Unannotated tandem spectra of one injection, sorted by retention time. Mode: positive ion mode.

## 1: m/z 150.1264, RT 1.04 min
(135.1041,1000) / (134.0965,295) / (134.9406,173) / (122.0959,144) / (107.0715,122) / (90.9016,120) / (117.0668,120) / (92.0493,117) / (120.0831,117) / (118.0616,112) / (116.9248,93) / (136.0177,85)

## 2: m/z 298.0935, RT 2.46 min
(136.0620,1000) / (107.0543,185) / (223.9799,168) / (137.0574,160) / (114.9557,155) / (119.9528,155) / (216.9150,149) / (234.9041,146) / (162.0275,144) / (272.9629,144) / (135.0866,141) / (222.9209,141) / (118.9610,138) / (242.0814,130) / (120.0793,119) / (165.0204,108) / (212.0766,108) / (263.1005,108)

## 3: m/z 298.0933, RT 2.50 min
(136.0617,1000) / (137.0611,183) / (136.0923,148) / (232.9315,136) / (255.9380,136) / (165.9034,132) / (292.8945,132) / (197.9782,117) / (216.8972,111) / (163.0118,103) / (198.9286,103) / (176.9450,101) / (240.9019,101) / (238.9352,99) / (230.9190,91) / (200.9012,89) / (152.8612,84) / (214.9174,82)

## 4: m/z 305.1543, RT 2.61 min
(305.1564,1000) / (145.0191,194) / (193.9384,181) / (271.9407,174) / (171.1139,157) / (245.1272,152) / (233.9621,150) / (273.1038,150) / (280.8975,145) / (153.0924,142) / (203.0194,140) / (195.8750,135) / (230.9429,135) / (266.0620,132) / (178.0664,125) / (303.2291,125) / (262.9252,120) / (143.0653,113)

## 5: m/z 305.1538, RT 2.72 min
(305.1570,1000) / (118.9239,193) / (124.9937,177) / (105.9410,151) / (202.0762,151) / (205.9107,139) / (186.9381,137) / (137.0713,134) / (161.0939,132) / (205.0805,132) / (110.0752,123) / (263.9045,120) / (200.0979,118) / (136.0573,116) / (180.9060,116) / (187.0415,116) / (129.1009,113) / (157.0602,113)

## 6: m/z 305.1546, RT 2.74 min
(305.1554,1000) / (210.8870,137) / (235.0200,133) / (127.0336,129) / (261.0514,121) / (208.0499,119) / (197.1671,117) / (48.9589,101) / (167.0462,101) / (207.0549,101) / (110.0274,99) / (209.0990,99) / (189.0450,95) / (227.0643,95) / (160.9830,87) / (179.9039,87) / (262.9262,87) / (193.0169,81)

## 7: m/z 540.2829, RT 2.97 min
(344.1635,1000) / (441.2158,909) / (169.1308,665) / (247.1095,485) / (197.1273,379) / (345.1679,266) / (442.2178,250) / (126.0506,190) / (195.1116,175) / (213.1180,163) / (198.1229,157) / (214.1216,151) / (395.4842,145) / (346.1554,120) / (248.1078,115) / (443.2208,115) / (188.9900,109) / (177.0429,100)

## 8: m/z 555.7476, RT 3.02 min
(120.0653,1000) / (497.2199,724) / (102.0587,647) / (480.4716,609) / (110.0753,571) / (299.2157,571) / (533.7313,571) / (214.1216,562) / (327.1922,562) / (152.0527,552) / (422.5036,543) / (437.7002,543) / (183.1185,533) / (226.1084,533) / (464.2260,533) / (426.2591,514) / (183.1535,505) / (343.0725,505)

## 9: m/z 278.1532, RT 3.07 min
(195.1085,1000) / (188.0699,373) / (159.0882,369) / (254.1614,333) / (146.0570,330) / (230.9549,317) / (212.9448,278) / (152.9496,265) / (123.1141,229) / (167.1165,225) / (159.0518,216) / (189.0146,209) / (194.9420,209) / (222.9413,206) / (253.1341,206) / (152.1203,199) / (217.0406,199) / (158.1120,190)

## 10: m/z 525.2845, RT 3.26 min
(525.2877,1000) / (384.1490,114) / (207.0981,112) / (184.1491,109) / (215.1425,97) / (370.0395,97) / (370.0701,96) / (463.6996,96) / (271.1215,92) / (144.9931,91) / (423.3639,91) / (130.0890,88) / (209.0934,86) / (124.0746,85) / (185.0305,83) / (214.9178,83) / (365.8364,82) / (329.1432,80)

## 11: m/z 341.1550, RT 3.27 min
(116.0700,1000) / (197.1298,344) / (130.0685,229) / (141.0647,143) / (199.0412,111) / (295.1916,111) / (180.9305,105) / (253.1392,105) / (117.0736,103) / (227.9320,102) / (275.0847,102) / (325.2444,100) / (188.9218,98) / (209.0732,96) / (305.8625,96) / (313.1098,96) / (126.0241,94) / (137.0903,94)

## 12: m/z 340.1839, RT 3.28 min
(116.0711,1000) / (197.1258,400) / (152.1074,128) / (117.0743,118) / (323.2306,93) / (187.0720,84) / (183.8926,80) / (141.0625,78) / (237.0689,78) / (122.0985,76) / (305.0035,75) / (107.9664,71) / (229.1566,68) / (237.1118,66) / (249.9783,66) / (137.0321,62) / (115.9395,61) / (235.1344,61)

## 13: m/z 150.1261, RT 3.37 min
(135.1039,1000) / (134.0972,706) / (150.1250,533) / (120.0798,282) / (136.1049,231) / (93.0720,173) / (104.0082,158) / (116.9283,139) / (118.0684,139) / (107.0790,136) / (105.0704,134) / (91.0635,129) / (123.1011,129) / (119.0696,126) / (121.0890,112) / (75.0733,107) / (106.0667,105) / (136.9156,63)

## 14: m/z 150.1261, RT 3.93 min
(135.1034,1000) / (134.0965,634) / (136.1081,240) / (150.1251,98) / (93.0737,86) / (106.0660,75) / (133.0910,68) / (134.1259,63) / (122.0902,62) / (48.9574,61) / (94.0825,61) / (108.0786,61) / (107.0830,60) / (120.0810,60) / (116.9335,57) / (135.0541,51) / (148.1080,51) / (117.0648,44)

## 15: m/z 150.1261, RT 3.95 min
(135.1044,1000) / (134.0970,658) / (120.0809,344) / (150.1263,246) / (136.1069,213) / (121.0831,109) / (94.0768,74) / (105.0580,67) / (106.0642,59) / (107.0686,55) / (118.0661,51) / (134.1260,51) / (134.0085,45) / (137.1181,42) / (95.0832,39) / (132.0894,35) / (130.0638,30) / (138.1477,29)

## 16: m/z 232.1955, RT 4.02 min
(209.1940,1000) / (223.1906,692) / (195.1774,153) / (206.1982,148) / (232.1947,133) / (196.1671,108) / (170.9579,106) / (125.1206,101) / (213.0803,94) / (151.0042,86) / (138.1277,85) / (210.9474,85) / (160.9777,81) / (230.2003,81) / (208.2036,80) / (211.1886,78) / (220.2070,78) / (205.0464,77)

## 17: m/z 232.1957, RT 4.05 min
(209.1925,1000) / (223.1913,361) / (214.2033,223) / (209.2198,205) / (99.9925,196) / (224.1973,196) / (132.9026,190) / (195.1779,178) / (111.0799,175) / (187.0690,175) / (116.9874,172) / (145.0960,172) / (154.0693,169) / (180.1869,169) / (118.0705,163) / (196.1706,157) / (221.2006,151) / (97.9927,148)

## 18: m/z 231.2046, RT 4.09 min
(223.1873,1000) / (209.1941,945) / (141.9372,889) / (172.9442,889) / (222.0954,861) / (208.1878,847) / (118.9502,833) / (186.9385,819) / (194.1829,819) / (180.1657,806) / (217.1848,806) / (224.2006,806) / (162.9790,792) / (188.9138,792) / (192.9397,778) / (187.0038,736) / (195.9033,722) / (222.2176,722)

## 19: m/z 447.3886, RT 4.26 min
(179.9225,1000) / (434.0275,917) / (213.0427,903) / (309.9270,889) / (212.1980,875) / (289.0854,875) / (385.3861,806) / (107.9704,764) / (203.9082,750) / (211.1876,736) / (242.0525,736) / (251.9547,722) / (162.9204,667) / (239.2092,667) / (435.8122,667) / (141.0493,653) / (148.0064,625) / (238.2098,625)

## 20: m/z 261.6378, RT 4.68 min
(95.0850,1000) / (253.1372,698) / (197.1108,642) / (207.1147,624) / (134.9684,597) / (222.1307,587) / (145.0934,560) / (214.1680,560) / (107.0856,551) / (147.1155,551) / (217.0963,523) / (191.0061,505) / (232.1087,505) / (250.1097,496) / (260.0036,496) / (160.9827,486) / (245.0524,486) / (214.9259,477)

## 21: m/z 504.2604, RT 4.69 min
(504.2609,1000) / (486.2555,142) / (419.1676,92) / (464.0626,84) / (329.1420,80) / (412.2693,77) / (259.9041,70) / (270.1386,70) / (488.2798,70) / (459.1368,68) / (129.1008,66) / (461.2501,64) / (119.0845,63) / (175.1492,62) / (354.2612,61) / (422.3027,58) / (147.0778,57) / (390.8510,57)

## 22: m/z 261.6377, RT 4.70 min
(98.0044,1000) / (202.0606,883) / (188.9216,870) / (134.9500,844) / (228.2652,819) / (204.0729,805) / (107.0788,779) / (216.1006,779) / (253.1332,779) / (158.0745,767) / (217.1053,753) / (231.1319,753) / (159.9592,740) / (191.0338,740) / (127.0065,714) / (180.9435,676) / (187.0961,676) / (235.1295,676)

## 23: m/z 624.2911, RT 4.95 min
(477.2422,1000) / (350.1655,661) / (478.2428,539) / (549.2639,340) / (392.2271,308) / (374.2271,299) / (242.0808,277) / (200.9581,262) / (392.2799,240) / (479.2419,234) / (121.0694,224) / (363.1712,224) / (411.0110,218) / (179.0563,209) / (123.1122,206) / (133.0659,203) / (173.1328,203) / (317.2262,203)

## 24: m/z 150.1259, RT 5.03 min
(135.1043,1000) / (134.0951,729) / (120.0803,326) / (150.1279,197) / (136.1090,123) / (91.0587,60) / (107.0743,54) / (119.0717,48) / (135.1329,48) / (118.0619,44) / (136.9364,43) / (92.0514,42) / (133.0886,42) / (138.0963,42) / (109.0900,38) / (106.0620,35) / (121.0852,35) / (122.0892,32)

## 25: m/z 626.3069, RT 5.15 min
(479.2586,1000) / (551.2748,351) / (480.2607,293) / (158.9619,264) / (352.1771,246) / (376.2263,188) / (145.0555,184) / (433.2574,147) / (251.1692,145) / (395.2439,140) / (394.2432,132) / (301.8351,128) / (303.2197,118) / (274.1581,116) / (487.2627,116) / (231.0409,110) / (302.2345,110) / (359.2092,110)

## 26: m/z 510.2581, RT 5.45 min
(184.0719,1000) / (185.0727,286) / (492.2458,212) / (262.9871,203) / (105.1150,195) / (396.1493,186) / (104.1065,180) / (110.0690,177) / (152.9497,177) / (309.1248,168) / (181.0238,159) / (262.9193,159) / (276.8926,156) / (447.2237,156) / (197.0942,150) / (305.9036,150) / (350.1194,142) / (133.0609,136)

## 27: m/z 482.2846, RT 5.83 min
(155.0099,1000) / (184.0709,797) / (173.0218,652) / (250.2527,574) / (98.9854,419) / (249.2191,416) / (239.2347,409) / (123.0804,385) / (235.2060,378) / (123.1148,328) / (309.2424,324) / (283.2283,311) / (129.0513,307) / (341.2645,301) / (109.0995,291) / (262.9292,274) / (161.1344,240) / (133.1046,226)

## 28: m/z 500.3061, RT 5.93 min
(443.2555,1000) / (441.2386,495) / (184.0745,471) / (146.9817,347) / (203.1140,211) / (216.9831,199) / (158.9622,193) / (445.2486,190) / (163.0735,181) / (214.9796,178) / (189.0538,163) / (313.2676,163) / (305.0911,157) / (480.3253,154) / (139.0127,151) / (397.2373,142) / (405.1541,142) / (442.2481,142)

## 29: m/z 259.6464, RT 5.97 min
(104.1087,1000) / (112.9902,796) / (210.9758,660) / (162.9440,631) / (139.0312,592) / (192.9592,573) / (174.9839,563) / (254.9938,563) / (202.0061,553) / (193.0808,543) / (180.9547,524) / (176.9401,485) / (223.0311,476) / (154.9388,437) / (130.9940,427) / (258.0411,427) / (236.9893,417) / (225.1553,388)

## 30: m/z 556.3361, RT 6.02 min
(184.0726,1000) / (104.1067,542) / (215.9903,187) / (275.0489,187) / (556.3297,171) / (258.1076,168) / (168.0746,160) / (199.9749,157) / (489.3214,154) / (196.0721,149) / (351.0040,146) / (496.9406,146) / (146.9748,143) / (210.0589,141) / (288.0349,141) / (303.1681,141) / (496.2354,141) / (517.0604,141)

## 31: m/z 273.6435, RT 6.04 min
(162.9491,1000) / (240.1007,987) / (112.9902,866) / (184.0730,815) / (118.9194,732) / (254.9912,630) / (180.9556,624) / (181.0256,605) / (194.9357,478) / (245.0195,465) / (249.0861,446) / (151.0147,433) / (119.9271,427) / (158.0379,420) / (226.1125,408) / (126.0312,401) / (198.9627,401) / (162.0661,395)

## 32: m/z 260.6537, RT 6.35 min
(184.0708,1000) / (104.1075,932) / (112.9909,886) / (162.9467,558) / (198.9645,490) / (228.9774,477) / (192.9554,419) / (136.9311,380) / (180.9552,355) / (210.9674,294) / (139.0286,241) / (131.0019,233) / (208.0008,211) / (124.9993,206) / (258.0417,158) / (240.0281,153) / (163.9508,150) / (254.9972,144)

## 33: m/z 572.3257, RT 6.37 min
(445.2652,1000) / (104.1073,599) / (504.3409,550) / (446.2723,275) / (184.0735,164) / (505.3460,116) / (132.0991,115) / (572.3199,112) / (423.2240,99) / (485.1867,95) / (105.1108,94) / (443.1543,90) / (438.2119,79) / (506.3550,78) / (158.9689,73) / (467.2448,73) / (504.1200,73) / (95.0888,70)

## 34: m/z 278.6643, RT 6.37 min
(184.0718,1000) / (104.1066,878) / (112.9910,428) / (192.9526,411) / (210.9645,408) / (236.9773,382) / (240.0318,368) / (136.9322,323) / (226.0138,314) / (258.0359,275) / (228.9770,258) / (162.9469,252) / (158.0405,246) / (254.9863,244) / (260.1351,241) / (208.0012,238) / (177.1724,210) / (207.0544,198)

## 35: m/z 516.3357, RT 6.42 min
(457.2679,1000) / (104.1070,303) / (459.2507,281) / (209.1223,245) / (461.2542,226) / (432.4377,208) / (146.9867,202) / (116.1089,196) / (460.2574,190) / (142.1366,183) / (461.5426,177) / (244.0449,156) / (426.8234,153) / (472.2286,153) / (446.2913,150) / (458.2763,150) / (339.2980,147) / (473.2629,147)

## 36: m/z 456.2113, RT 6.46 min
(456.2175,1000) / (454.1894,68) / (115.0839,59) / (416.2723,59) / (435.2271,58) / (439.1929,57) / (240.9085,51) / (301.1161,51) / (229.0812,50) / (358.0896,50) / (397.1887,50) / (173.0748,49) / (278.0370,49) / (306.0505,48) / (322.2472,47) / (244.9253,44) / (323.2698,44) / (402.1941,44)

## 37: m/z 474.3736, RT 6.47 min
(236.1480,1000) / (474.3799,330) / (237.1497,217) / (238.1487,83) / (144.1035,76) / (457.3691,56) / (116.8455,55) / (270.9184,55) / (456.3593,52) / (349.1627,47) / (221.0322,46) / (229.0481,44) / (119.0826,42) / (173.0777,41) / (104.1097,41) / (157.0980,40) / (292.8949,40) / (120.0817,39)

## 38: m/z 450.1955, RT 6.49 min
(450.1990,1000) / (324.2000,149) / (173.0746,124) / (300.0560,124) / (154.0617,122) / (265.1345,118) / (109.9917,116) / (312.0570,113) / (379.9818,113) / (235.1294,109) / (186.9054,102) / (147.9989,100) / (433.1856,98) / (314.1805,89) / (432.1840,89) / (149.0224,87) / (205.1118,87) / (366.1591,87)

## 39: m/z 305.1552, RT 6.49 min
(305.1562,1000) / (184.0676,207) / (112.9924,132) / (260.9287,128) / (178.0372,118) / (186.9463,118) / (123.1141,113) / (105.1130,111) / (124.9959,109) / (117.0712,108) / (303.2256,108) / (212.2298,106) / (263.1226,106) / (177.0825,101) / (192.9586,96) / (95.0520,94) / (180.9542,94) / (199.1362,92)

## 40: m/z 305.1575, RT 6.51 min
(305.1555,1000) / (262.9200,166) / (147.0276,154) / (151.1733,150) / (217.1996,138) / (103.0525,134) / (238.9510,127) / (259.9018,120) / (184.0748,117) / (169.0950,113) / (298.0920,113) / (135.1214,106) / (104.1057,104) / (181.0216,104) / (228.9789,104) / (212.2362,101) / (255.9226,101) / (153.9930,99)

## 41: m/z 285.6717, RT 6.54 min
(104.1068,1000) / (208.0072,804) / (112.9907,797) / (184.0723,677) / (136.9306,494) / (158.0386,481) / (192.9521,437) / (230.9982,399) / (277.1768,392) / (276.7917,386) / (124.9979,380) / (121.0225,374) / (147.0325,361) / (236.9832,354) / (198.9179,342) / (255.0003,335) / (131.0032,316) / (180.0671,316)

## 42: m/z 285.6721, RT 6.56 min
(162.9442,1000) / (180.9558,789) / (112.9930,634) / (240.0987,577) / (104.1070,531) / (124.9984,531) / (210.9653,480) / (270.0377,457) / (128.0022,440) / (158.0396,428) / (184.0715,406) / (105.1152,394) / (118.9305,389) / (198.9765,366) / (224.9131,366) / (240.0237,354) / (127.0336,349) / (226.9131,349)

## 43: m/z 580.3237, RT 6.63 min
(104.1071,1000) / (180.9600,309) / (475.2601,307) / (478.3565,173) / (295.0514,158) / (206.1720,138) / (126.0890,126) / (288.0456,125) / (365.1378,119) / (521.2364,117) / (140.9626,113) / (479.1708,113) / (483.2735,111) / (313.0526,107) / (290.0419,105) / (121.1004,103) / (265.2496,103) / (197.1345,101)

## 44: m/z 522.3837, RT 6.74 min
(104.1068,1000) / (184.0732,922) / (105.1092,213) / (435.3072,163) / (125.0023,149) / (144.1031,130) / (461.3031,123) / (183.9926,121) / (173.0752,114) / (431.3209,114) / (291.1063,107) / (120.0075,102) / (116.1110,100) / (519.4202,92) / (240.0953,90) / (481.2452,90) / (185.0791,88) / (193.0255,88)

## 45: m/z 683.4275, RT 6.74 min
(683.4305,1000) / (670.2300,147) / (107.9685,142) / (226.9500,142) / (483.8815,138) / (341.0635,128) / (546.3686,125) / (129.0515,123) / (537.8141,118) / (459.2898,115) / (471.2862,115) / (485.2878,113) / (480.8524,106) / (586.8230,103) / (269.2277,101) / (288.9135,98) / (353.1957,91) / (618.4591,88)

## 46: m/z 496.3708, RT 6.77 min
(104.1078,1000) / (184.0717,564) / (159.9596,191) / (264.0927,174) / (315.1416,174) / (309.1571,162) / (158.9678,157) / (262.9297,157) / (454.7733,157) / (98.9882,145) / (482.3852,145) / (166.0601,140) / (294.9250,137) / (185.0793,134) / (395.3426,134) / (452.9798,131) / (172.9337,128) / (327.2936,125)

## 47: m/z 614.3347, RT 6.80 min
(104.1077,1000) / (544.3735,993) / (485.2975,733) / (546.3531,698) / (487.2780,585) / (486.3061,512) / (488.2839,325) / (545.3786,325) / (547.3518,229) / (301.1420,170) / (463.2629,160) / (105.1176,156) / (262.0786,151) / (546.4299,141) / (548.3574,137) / (485.7351,132) / (262.9202,127) / (335.1304,127)

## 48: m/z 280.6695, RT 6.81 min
(210.9641,1000) / (104.1099,940) / (112.9938,887) / (184.0746,833) / (149.0220,611) / (166.0665,541) / (136.9296,481) / (258.0394,411) / (185.0704,373) / (139.0220,368) / (149.0436,368) / (227.9565,362) / (252.1261,362) / (180.9594,351) / (121.0235,330) / (130.0234,324) / (240.0275,324) / (105.1053,319)

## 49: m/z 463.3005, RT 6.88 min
(463.3032,1000) / (104.1079,158) / (357.1304,133) / (312.3247,124) / (306.9011,117) / (162.9462,109) / (265.0966,105) / (403.2091,105) / (266.1573,102) / (199.0977,100) / (200.0874,96) / (236.9129,94) / (186.0873,88) / (303.0848,88) / (452.2013,86) / (345.1817,85) / (317.1839,83) / (126.1003,81)

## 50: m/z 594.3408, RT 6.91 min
(104.1079,1000) / (489.2635,223) / (105.1077,167) / (497.2876,133) / (548.3503,125) / (180.9589,109) / (566.3417,103) / (286.0401,91) / (433.2396,91) / (198.9721,88) / (532.3605,85) / (481.2632,82) / (513.2045,79) / (463.2463,78) / (490.2652,76) / (433.3035,75) / (162.0406,68) / (266.0665,66)

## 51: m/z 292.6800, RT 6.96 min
(104.1088,1000) / (184.0706,699) / (192.9577,624) / (210.9665,588) / (254.9949,580) / (228.9790,553) / (240.0292,420) / (112.9913,416) / (273.0081,354) / (162.9472,345) / (236.9858,314) / (284.1761,296) / (136.0089,292) / (274.7713,288) / (180.9547,283) / (275.1673,270) / (136.9296,265) / (245.1341,257)

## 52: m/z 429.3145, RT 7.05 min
(429.3187,1000) / (401.2760,130) / (158.9657,111) / (311.2940,97) / (355.3676,97) / (141.0847,95) / (137.1413,81) / (308.6878,69) / (375.2138,69) / (317.0943,67) / (284.9584,63) / (363.1003,59) / (188.9163,49) / (195.9421,49) / (427.1883,42) / (315.1270,38) / (247.8678,27)

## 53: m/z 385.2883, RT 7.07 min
(385.2903,1000) / (265.0242,175) / (178.9518,164) / (238.1081,164) / (194.9374,162) / (240.9819,159) / (134.1004,154) / (383.2046,146) / (246.9158,140) / (204.9493,135) / (189.0145,124) / (204.0670,121) / (324.3218,116) / (164.0729,108) / (180.9595,89) / (239.1718,89) / (282.2165,89) / (336.1331,86)

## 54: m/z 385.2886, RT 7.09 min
(385.2836,1000) / (300.0798,122) / (95.0850,117) / (154.9424,117) / (244.9248,117) / (358.2695,117) / (217.0817,115) / (211.8328,112) / (376.8304,107) / (253.1689,97) / (228.9813,89) / (220.9222,84) / (222.9413,56) / (337.9967,56) / (188.9216,51)

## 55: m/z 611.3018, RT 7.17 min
(611.3044,1000) / (104.1067,688) / (487.3069,340) / (546.3815,245) / (324.8902,242) / (184.0715,134) / (465.2498,128) / (218.9210,121) / (234.9217,117) / (280.8906,117) / (488.3200,115) / (332.2110,113) / (200.9544,110) / (270.0174,110) / (328.1174,108) / (485.2867,108) / (220.9279,106) / (553.3282,102)

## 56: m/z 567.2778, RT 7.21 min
(567.2790,1000) / (184.0708,618) / (226.9490,489) / (565.3470,187) / (565.3796,183) / (184.1162,171) / (169.9833,165) / (399.1852,162) / (139.0378,156) / (185.0734,156) / (104.1067,147) / (209.1389,138) / (288.9192,138) / (385.2215,138) / (415.2368,138) / (372.9269,135) / (399.2290,135) / (449.2755,135)

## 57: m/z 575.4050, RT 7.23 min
(575.4098,1000) / (146.9810,302) / (369.3340,208) / (515.2923,148) / (325.2679,128) / (516.3239,123) / (335.0131,117) / (405.2271,115) / (311.2586,109) / (334.9166,109) / (465.2971,109) / (259.8041,105) / (350.9008,105) / (369.3718,101) / (368.8938,95) / (302.8438,93) / (304.9189,93) / (350.2375,91)

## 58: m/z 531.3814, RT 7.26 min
(531.3860,1000) / (473.3004,386) / (474.3058,336) / (194.9434,190) / (517.2400,159) / (472.3748,148) / (181.0776,135) / (158.9642,132) / (236.1447,127) / (263.1295,124) / (107.9663,119) / (262.9261,119) / (197.0749,116) / (471.2864,116) / (489.2961,116) / (490.2975,116) / (309.2513,114) / (206.9261,108)

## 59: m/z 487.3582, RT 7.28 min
(487.3599,1000) / (257.1626,268) / (223.1411,171) / (174.0663,163) / (220.9304,159) / (364.1067,154) / (259.1644,147) / (200.9496,137) / (264.8307,130) / (485.3754,128) / (439.2098,121) / (409.2053,116) / (335.2518,114) / (347.1883,114) / (350.8958,97) / (285.1707,95) / (467.3067,92) / (467.4315,90)

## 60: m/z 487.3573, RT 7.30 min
(487.3641,1000) / (329.8480,156) / (282.8967,151) / (308.8459,137) / (459.2451,129) / (455.3297,127) / (358.8322,124) / (153.0462,122) / (446.2198,122) / (174.0768,115) / (283.0306,112) / (469.3182,112) / (278.8974,110) / (403.2608,110) / (478.7295,110) / (119.0849,107) / (354.8322,105) / (288.9101,100)

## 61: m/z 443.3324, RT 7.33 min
(443.3338,1000) / (329.0977,149) / (282.1709,119) / (120.9666,117) / (333.3018,107) / (358.2219,107) / (348.1980,103) / (401.2333,103) / (281.1689,97) / (262.9171,95) / (195.0994,93) / (175.1446,89) / (185.1337,89) / (441.3178,89) / (236.9251,85) / (256.1266,85) / (109.1027,72) / (332.0820,72)

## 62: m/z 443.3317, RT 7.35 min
(443.3325,1000) / (197.0498,246) / (441.2126,239) / (269.1849,211) / (363.2789,208) / (111.1177,190) / (242.9142,187) / (288.2842,173) / (306.0329,173) / (424.2281,170) / (121.0627,166) / (311.3057,166) / (369.1593,166) / (146.9817,159) / (159.0044,156) / (283.2278,152) / (216.9473,149) / (262.1362,149)

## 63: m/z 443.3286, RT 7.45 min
(443.3327,1000) / (375.1886,270) / (127.1118,154) / (272.1604,151) / (371.1723,151) / (441.3043,142) / (180.0956,139) / (191.0748,133) / (173.0169,128) / (172.8860,110) / (388.1523,110) / (405.2477,107) / (211.1206,104) / (309.1944,101) / (403.2510,101) / (327.0908,96) / (441.2666,96) / (425.2974,78)

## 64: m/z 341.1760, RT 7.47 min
(341.1790,1000) / (205.0536,201) / (165.0225,193) / (119.0189,191) / (110.9759,184) / (159.0439,180) / (145.0996,178) / (105.0713,175) / (111.9864,167) / (128.9863,162) / (165.0539,149) / (183.0293,125) / (166.0307,121) / (147.1171,120) / (185.0416,117) / (223.0651,115) / (192.0343,112) / (184.0421,110)

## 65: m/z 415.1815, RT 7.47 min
(347.1945,1000) / (348.2043,410) / (189.0235,254) / (301.1199,211) / (341.1777,193) / (357.1627,193) / (301.1475,180) / (413.2293,177) / (326.2048,174) / (326.1852,165) / (283.1144,147) / (367.2200,147) / (345.9659,138) / (371.1855,138) / (363.1999,135) / (413.3911,135) / (203.1534,128) / (235.0815,125)

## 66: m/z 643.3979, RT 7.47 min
(341.1790,1000) / (342.1804,179) / (359.1949,116) / (325.2005,62) / (343.1803,42) / (343.2045,31) / (360.1977,29) / (458.7805,26) / (326.2039,22) / (341.2656,22) / (244.2067,22) / (104.1067,21) / (332.4121,21) / (344.2091,20) / (109.1006,20) / (347.2056,20) / (491.3483,20) / (401.2572,19)

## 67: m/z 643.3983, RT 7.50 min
(341.1775,1000) / (342.1825,293) / (359.1880,165) / (343.1833,102) / (341.2693,67) / (220.9347,56) / (341.4237,53) / (347.1938,52) / (294.2351,49) / (197.1366,49) / (530.3859,49) / (226.9566,48) / (255.0827,48) / (219.0013,45) / (323.1948,45) / (326.2097,45) / (374.3091,45) / (492.1643,45)

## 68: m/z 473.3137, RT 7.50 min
(341.1780,1000) / (342.1859,384) / (471.3120,344) / (306.1133,245) / (345.1468,238) / (341.4016,212) / (226.9460,209) / (135.0775,205) / (360.1897,202) / (303.2255,199) / (194.1164,192) / (161.1448,189) / (147.1183,185) / (239.1818,185) / (315.1346,185) / (353.2965,185) / (291.0552,182) / (344.1652,182)

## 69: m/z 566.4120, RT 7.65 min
(184.0735,1000) / (566.4175,253) / (104.1071,239) / (548.4073,162) / (226.9498,143) / (158.9612,108) / (213.1216,77) / (502.2160,73) / (185.0763,71) / (289.1031,71) / (332.1437,70) / (424.3314,69) / (549.4051,69) / (266.1053,65) / (496.9359,64) / (564.5432,62) / (106.1176,60) / (297.1271,60)

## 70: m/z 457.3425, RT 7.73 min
(331.2234,1000) / (313.2117,930) / (183.1133,634) / (310.1759,614) / (399.2695,564) / (397.8828,545) / (166.1574,525) / (315.2190,525) / (295.9989,515) / (121.0626,505) / (369.2427,505) / (332.2191,475) / (179.0161,465) / (353.8911,446) / (295.1862,435) / (208.0039,366) / (329.6703,356) / (455.3289,337)

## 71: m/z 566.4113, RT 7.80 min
(184.0717,1000) / (104.1088,753) / (185.0733,385) / (226.9480,273) / (158.9638,253) / (549.4421,215) / (564.3895,215) / (258.1144,203) / (564.4398,194) / (105.1087,188) / (125.0007,188) / (548.4235,174) / (298.0297,153) / (278.8905,150) / (287.2041,147) / (226.9805,141) / (266.1829,141) / (294.9455,138)

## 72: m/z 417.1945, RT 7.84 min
(349.2093,1000) / (350.2154,177) / (345.2212,135) / (358.2396,107) / (356.1558,106) / (291.1667,100) / (415.2209,93) / (164.1521,86) / (350.2648,86) / (149.1294,80) / (156.0692,80) / (134.1006,78) / (141.0918,78) / (179.1411,75) / (224.1674,75) / (356.7044,73) / (362.2057,71) / (190.1629,69)

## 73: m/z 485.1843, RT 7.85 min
(349.2095,1000) / (350.2136,357) / (319.1127,129) / (348.7022,124) / (483.3026,123) / (107.0830,108) / (325.7179,100) / (173.0800,99) / (375.1798,94) / (275.2031,89) / (193.1301,87) / (104.1066,86) / (254.9646,84) / (313.3136,82) / (110.8408,81) / (284.1325,71) / (220.9372,68) / (429.0908,68)

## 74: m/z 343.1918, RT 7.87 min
(343.1950,1000) / (153.0228,396) / (110.9801,283) / (123.0168,273) / (171.0288,255) / (107.0860,247) / (165.0202,232) / (263.0962,232) / (194.0585,207) / (197.0838,192) / (325.1919,189) / (121.1011,184) / (201.0408,182) / (137.0346,177) / (193.0541,172) / (147.0158,169) / (169.0177,169) / (241.0858,169)

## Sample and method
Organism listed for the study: Scleractinia
MS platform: maXis
Preparation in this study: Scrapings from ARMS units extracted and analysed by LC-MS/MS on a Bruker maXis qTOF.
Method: maXis qTOF LC-MS
Setting: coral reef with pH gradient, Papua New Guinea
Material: ARMS unit scrapings
Data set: Papua New Guinea pH gradient ARMS
Keywords: marine, coral, ARMS
MassIVE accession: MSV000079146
